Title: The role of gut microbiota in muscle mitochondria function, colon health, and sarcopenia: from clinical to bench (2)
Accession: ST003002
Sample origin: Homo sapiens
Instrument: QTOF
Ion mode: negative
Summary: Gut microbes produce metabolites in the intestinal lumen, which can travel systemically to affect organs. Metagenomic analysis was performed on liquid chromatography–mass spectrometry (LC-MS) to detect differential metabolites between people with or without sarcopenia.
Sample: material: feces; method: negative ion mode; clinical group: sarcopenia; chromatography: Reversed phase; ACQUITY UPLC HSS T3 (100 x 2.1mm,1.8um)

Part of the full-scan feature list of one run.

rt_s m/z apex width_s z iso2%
54 219.978 1.4e3 5 - -
54 361.988 9.3e2 3 - -
54 173.013 8.2e2 3 - -
54 206.975 7.8e2 5 - -
54 348.985 6.3e2 2 - -
54 313.026 3.6e2 2 - -
54 263.994 3.3e2 3 - -
54 178.952 5.5e2 6 - -
54 247.014 4.4e2 2 - -
54 251.023 4.0e2 11 - -
55 169.018 1.1e3 4 - -
55 119.947 3.9e2 5 - -
55 194.956 2.9e2 3 - -
55 245.013 9.1e2 3 - -
55 121.923 3.5e2 4 - -
56 191.002 1.2e3 3 - -
56 194.928 6.5e2 12 - -
56 122.025 1.1e3 5 - -
57 78.035 1.0e3 4 - -
57 227.115 8.0e2 3 - -
57 209.949 4.8e2 3 - -
57 122.894 3.7e2 4 - -
57 103.977 3.6e2 4 - -
58 981.016 3.8e2 25 - -
58 213.007 3.5e2 4 - -
58 127.871 3.3e2 3 - -
58 186.040 4.5e2 7 - -
59 184.062 4.8e2 9 - -
59 221.848 4.2e2 2 - -
59 174.078 3.1e2 5 - -
59 121.041 5.3e2 3 - -
60 95.062 1.4e3 4 - -
60 245.113 3.9e2 5 - -
60 115.041 3.1e2 6 - -
60 232.975 4.3e2 12 - -
60 224.029 4.1e2 2 - -
60 184.066 3.9e2 4 - -
61 176.028 3.7e2 5 - -
62 207.967 3.7e2 3 - -
63 130.943 7.5e2 13 - -
63 165.912 6.4e2 14 - -
63 225.932 5.8e2 12 - -
63 386.094 3.0e2 2 - -
64 184.071 4.6e2 5 - -
64 281.248 4.4e2 14 - -
64 393.893 3.6e2 15 - -
64 203.887 3.3e2 3 - -
65 143.865 1.7e3 4 - -
65 221.845 1.5e3 3 - -
65 93.046 1.4e3 2 - -
65 137.036 1.1e3 3 - -
65 203.104 9.2e2 2 - -
65 201.888 5.7e2 4 - -
65 140.083 3.4e2 5 - -
65 192.958 3.3e2 5 - -
65 257.819 1.4e3 2 - -
65 125.874 1.2e3 4 - -
65 255.822 1.2e3 2 - -
65 177.845 7.2e2 2 - -
65 127.871 7.1e2 3 - -
65 259.816 5.2e2 2 - -
65 230.114 4.6e2 2 - -
65 181.937 2.6e2 3 - -
66 201.802 9.8e2 1 - -
66 187.109 8.0e2 5 - -
66 514.891 3.3e2 3 - -
66 1036.992 3.0e2 11 - -
66 955.968 2.5e2 4 - -
66 122.894 6.7e2 4 - -
66 244.130 6.2e2 3 - -
66 97.961 5.1e2 9 - -
67 217.119 1.5e3 3 - -
67 462.145 9.3e2 2 - -
67 435.127 7.3e2 2 - -
67 359.075 6.2e2 3 - -
67 95.976 3.2e2 2 - -
67 185.068 3.2e2 2 - -
67 983.990 3.2e2 4 - -
67 368.083 1.8e3 2 - -
67 386.093 1.5e3 2 - -
67 323.099 1.2e3 2 - -
67 92.026 1.2e3 2 - -
67 298.042 1.2e3 2 - -
67 173.093 1.1e3 3 - -
67 277.092 1.1e3 2 - -
67 228.098 1.0e3 2 - -
67 252.073 1.0e3 2 - -
67 161.045 1.0e3 8 - -
67 183.016 8.9e2 2 - -
67 82.954 8.9e2 3 - -
67 167.021 8.3e2 2 - -
67 234.098 7.7e2 3 - -
67 350.119 7.2e2 2 - -
67 289.140 7.0e2 2 - -
67 341.064 6.7e2 2 - -
67 191.056 6.3e2 3 - -
67 304.151 6.0e2 2 - -
67 163.061 5.8e2 2 - -
67 163.040 5.4e2 2 - -
67 305.087 4.5e2 3 - -
67 214.071 4.1e2 2 - -
67 530.135 4.0e2 2 - -
67 290.087 3.9e2 4 - -
67 129.020 3.9e2 11 - -
67 238.073 3.1e2 10 - -
68 424.144 1.1e3 4 - -
68 279.018 1.1e3 3 - -
68 144.066 6.3e2 3 - -
68 245.069 6.1e2 5 - -
68 231.135 5.5e2 3 - -
68 88.989 4.8e2 2 - -
68 133.051 4.0e2 2 - -
68 513.033 3.2e2 8 - -
68 222.991 9.6e2 6 - -
68 281.034 9.1e2 2 - -
68 155.046 7.6e2 2 - -
68 344.097 6.8e2 6 - -
68 200.056 5.7e2 6 - -
68 373.162 4.3e2 3 - -
69 169.018 7.2e2 3 - -
69 537.076 3.8e2 9 - -
69 233.066 3.7e2 5 - -
70 241.002 1.1e3 5 - -
70 245.114 1.5e3 6 - -
70 174.078 7.5e2 5 - -
70 165.913 3.9e2 4 - -
70 130.944 3.4e2 3 - -
71 291.988 5.2e2 5 - -
71 259.129 4.2e2 4 - -
71 173.082 3.7e2 2 - -
71 363.940 3.1e2 5 - -
71 159.067 1.5e3 3 - -
71 123.902 5.8e2 4 - -
71 266.077 4.2e2 4 - -
71 981.016 3.9e2 15 - -
71 303.040 3.7e2 2 - -
71 212.091 3.6e2 2 - -
72 87.046 1.3e3 4 - -
72 131.035 1.2e3 4 - -
72 184.062 5.6e2 2 - -
72 250.037 4.3e2 4 - -
72 215.062 3.8e2 2 - -
72 220.991 5.3e2 2 - -
72 288.076 3.6e2 3 - -
72 289.997 2.8e2 4 - -
73 173.045 6.4e2 3 - -
73 374.109 6.2e2 17 - -
74 251.987 3.2e2 3 - -
74 87.926 3.0e2 3 - -
74 285.880 9.4e2 4 - -
74 265.078 6.2e2 3 - -
74 271.924 5.7e2 4 - -
74 221.987 5.4e2 5 - -
74 249.903 5.4e2 3 - -
74 256.959 4.0e2 2 - -
75 125.874 1.7e3 23 - -
75 99.009 8.6e2 5 - -
75 120.038 6.9e2 4 - -
75 296.007 6.5e2 3 - -
75 206.021 6.0e2 3 - -
75 179.001 3.3e2 3 - -
75 279.890 3.0e2 2 - -
75 241.884 1.0e3 4 - -
75 239.067 8.5e2 3 - -
75 94.031 6.4e2 13 - -
75 291.984 4.2e2 2 - -
75 124.041 4.1e2 3 - -
75 89.025 3.2e2 7 - -
76 277.860 9.4e2 4 - -
76 279.858 8.8e2 4 - -
76 240.998 8.7e2 6 - -
76 243.882 7.2e2 4 - -
76 261.098 6.5e2 3 - -
76 164.058 5.4e2 5 - -
76 102.056 5.2e2 3 - -
76 272.928 3.1e2 3 - -
76 151.887 2.4e2 3 - -
77 303.050 7.2e2 3 - -
77 330.069 6.3e2 3 - -
77 393.893 3.7e2 3 - -
77 172.062 3.4e2 7 - -
78 227.067 1.6e3 3 - -
78 135.031 9.9e2 4 - -
78 263.044 7.5e2 4 - -
78 387.908 4.6e2 3 - -
78 389.905 4.5e2 2 - -
78 391.937 3.6e2 2 - -
78 351.932 5.8e2 3 - -
79 257.819 1.3e3 20 - -
79 150.042 6.1e2 4 - -
79 345.080 4.4e2 3 - -
79 318.061 3.7e2 2 - -
79 255.822 1.2e3 33 - -
79 147.067 8.2e2 11 - -
79 392.118 4.5e2 6 - -
80 201.124 5.5e2 4 - -
80 201.834 2.6e2 2 - -
80 314.069 1.0e3 4 - -
80 138.020 3.1e2 3 - -
81 193.018 8.2e2 5 - -
81 167.882 3.8e2 27 - -
81 146.046 3.5e2 8 - -
81 157.052 3.3e2 2 - -
81 275.023 7.2e2 5 - -
81 193.816 4.2e2 16 - -
81 393.893 3.6e2 21 - -
82 129.056 3.8e2 15 - -
82 151.887 2.7e2 4 - -
83 157.863 3.8e2 23 - -
83 181.037 2.7e2 3 - -
83 1036.992 2.6e2 5 - -
83 103.040 1.1e3 7 - -
83 159.860 3.4e2 5 - -
83 232.975 3.2e2 6 - -
83 189.857 3.0e2 7 - -
84 424.145 1.7e3 11 1 -
84 97.960 4.4e2 24 - -
84 145.862 4.4e2 12 - -
84 186.882 3.0e2 6 - -
85 179.841 8.1e2 30 - -
85 127.040 6.9e2 6 - -
85 171.030 1.4e3 5 - -
85 275.076 1.3e3 6 - -
85 239.067 9.6e2 6 - -
86 125.036 9.9e2 4 - -
86 124.041 6.1e2 6 - -
86 399.941 3.6e2 4 - -
86 363.963 3.4e2 4 - -
87 201.835 3.3e2 5 - -
87 202.072 1.4e3 7 - -
87 115.041 6.7e2 7 - -
87 259.816 4.9e2 19 - -
88 196.048 1.7e3 5 - -
88 215.140 7.8e2 8 - -
88 495.167 6.7e2 5 - -
88 185.875 3.1e2 9 - -
88 955.971 2.3e2 2 - -
89 495.169 6.0e2 7 - -
89 153.041 5.2e2 6 - -
89 181.839 3.5e2 6 - -
89 302.066 5.0e2 5 - -
89 189.858 3.3e2 7 - -
90 468.150 4.8e2 6 - -
90 255.135 6.7e2 5 - -
90 119.037 3.0e2 4 - -
91 287.076 3.4e2 7 - -
91 243.098 7.9e2 4 - -
92 219.881 4.5e2 3 - -
92 241.927 4.2e2 5 - -
92 110.985 4.1e2 16 - -
92 202.860 7.2e2 5 - -
92 255.858 6.5e2 5 - -
93 251.863 1.4e3 5 - -
93 253.860 1.4e3 6 - -
93 271.938 5.0e2 3 - -
93 182.897 4.7e2 3 - -
93 197.903 4.6e2 23 - -
93 211.072 4.6e2 5 - -
93 200.863 9.7e2 5 - -
93 277.905 5.4e2 4 - -
93 331.959 4.0e2 3 - -
93 307.916 4.0e2 3 - -
94 239.931 1.1e3 5 - -
94 275.907 7.5e2 6 - -
94 263.976 6.0e2 5 - -
94 299.951 3.5e2 3 - -
94 309.912 3.2e2 3 - -
94 189.040 3.0e2 3 - -
95 194.928 1.2e3 29 - -
95 192.958 5.8e2 19 - -
95 188.093 3.6e2 6 - -
96 170.884 6.3e2 29 - -
96 182.045 3.8e2 11 - -
96 197.032 8.9e2 4 - -
96 217.119 4.7e2 4 - -
96 158.847 4.2e2 32 - -
96 193.816 3.4e2 13 - -
96 121.923 3.3e2 15 - -
97 253.082 8.8e2 8 - -
97 201.802 6.3e2 35 - -
97 195.933 4.4e2 25 - -
97 59.015 3.5e2 7 - -
97 332.146 5.4e2 6 - -
97 184.885 5.1e2 26 - -
97 141.017 4.2e2 34 - -
97 217.859 2.9e2 8 - -
97 1036.992 2.4e2 4 - -
98 155.035 5.6e2 8 - -
98 222.952 4.9e2 28 - -
98 94.030 4.0e2 8 - -
98 185.875 3.4e2 11 - -
98 146.939 3.1e2 10 - -
98 201.889 9.5e2 28 - -
98 137.025 2.8e2 4 - -
99 226.035 3.9e2 6 - -
99 219.978 8.8e2 30 - -
99 335.065 6.2e2 6 - -
99 203.886 5.2e2 28 - -
100 177.845 9.2e2 28 - -
100 269.913 7.3e2 30 - -
100 227.904 4.9e2 31 - -
100 210.900 4.4e2 28 - -
100 283.068 3.8e2 8 - -
100 267.940 2.9e2 8 - -
100 183.030 5.5e2 8 - -
100 244.129 4.6e2 4 - -
100 232.975 3.9e2 21 - -
101 103.921 1.2e3 76 - -
101 181.839 3.6e2 6 - -
101 175.025 3.0e2 5 - -
101 243.897 6.6e2 88 - -
101 245.895 4.5e2 12 - -
101 514.892 2.4e2 7 - -
102 176.837 1.2e3 34 - -
102 223.848 7.2e2 30 - -
102 157.863 3.7e2 16 - -
102 145.862 3.7e2 14 - -
102 555.135 4.5e2 2 - -
103 178.834 9.8e2 35 - -
103 201.124 7.0e2 6 - -
103 113.025 5.0e2 5 - -
103 291.876 5.0e2 4 - -
103 117.020 4.8e2 66 - -
103 186.883 3.5e2 11 - -
103 180.830 3.3e2 4 - -
103 134.047 3.1e2 3 - -
103 293.873 3.7e2 4 - -
103 257.896 3.5e2 2 - -
104 255.900 4.7e2 4 - -
104 195.053 4.5e2 2 - -
104 186.856 3.8e2 27 - -
104 189.858 3.4e2 11 - -
104 117.056 1.2e3 4 - -
104 217.119 5.1e2 8 - -
104 144.067 4.8e2 7 - -
104 250.981 3.5e2 4 - -
105 241.920 3.9e2 3 - -
105 259.816 3.5e2 12 - -
105 225.929 1.0e3 104 - -
105 231.135 8.5e2 7 - -
105 393.892 3.1e2 13 - -
106 611.136 6.9e2 4 - -
106 140.035 6.7e2 3 - -
106 224.826 6.3e2 35 - -
106 214.880 3.0e2 5 - -
106 115.041 4.4e2 19 - -
107 325.035 4.9e2 5 - -
108 328.009 4.4e2 4 - -
108 290.934 3.7e2 3 - -
108 374.972 2.6e2 3 - -
108 103.055 1.5e3 4 - -
108 249.049 1.2e3 4 - -
108 284.021 1.1e3 5 - -
108 530.127 1.0e3 3 - -
108 326.910 8.8e2 4 - -
108 123.902 7.1e2 6 - -
108 288.936 7.0e2 4 - -
108 384.076 6.2e2 4 - -
108 337.024 5.9e2 4 - -
108 442.082 5.4e2 3 - -
108 315.957 5.2e2 4 - -
108 367.009 4.6e2 10 - -
108 91.056 4.4e2 3 - -
108 149.918 4.0e2 9 - -
108 289.944 3.9e2 4 - -
108 981.016 3.7e2 98 - -
108 256.972 3.3e2 3 - -
109 351.132 1.4e3 3 - -
109 480.028 1.3e3 4 1 -
109 472.056 1.0e3 3 - -
109 579.145 6.8e2 4 - -
109 279.020 6.1e2 5 - -
109 430.092 5.5e2 3 - -
109 258.145 5.3e2 6 - -
109 224.027 4.3e2 2 - -
109 427.117 4.2e2 2 - -
109 316.963 3.9e2 4 - -
109 97.961 3.8e2 17 - -
109 80.966 2.8e2 4 - -
109 298.015 2.6e2 4 - -
109 222.030 1.3e3 4 - -
109 254.975 1.1e3 5 - -
109 324.913 9.0e2 4 - -
109 322.061 5.6e2 5 - -
109 300.991 5.2e2 4 - -
109 403.073 5.0e2 3 - -
109 230.013 4.3e2 5 - -
109 244.129 4.1e2 6 - -
110 409.149 1.4e3 6 - -
110 127.871 1.1e3 12 - -
110 165.913 9.5e2 43 - -
110 246.075 6.0e2 6 - -
110 173.962 4.0e2 5 - -
110 186.856 4.4e2 26 - -
110 332.182 3.4e2 3 - -
111 572.113 6.3e2 3 - -
111 165.043 1.7e3 5 - -
111 175.061 6.4e2 5 - -
112 304.078 1.4e3 3 - -
112 187.108 1.3e3 4 - -
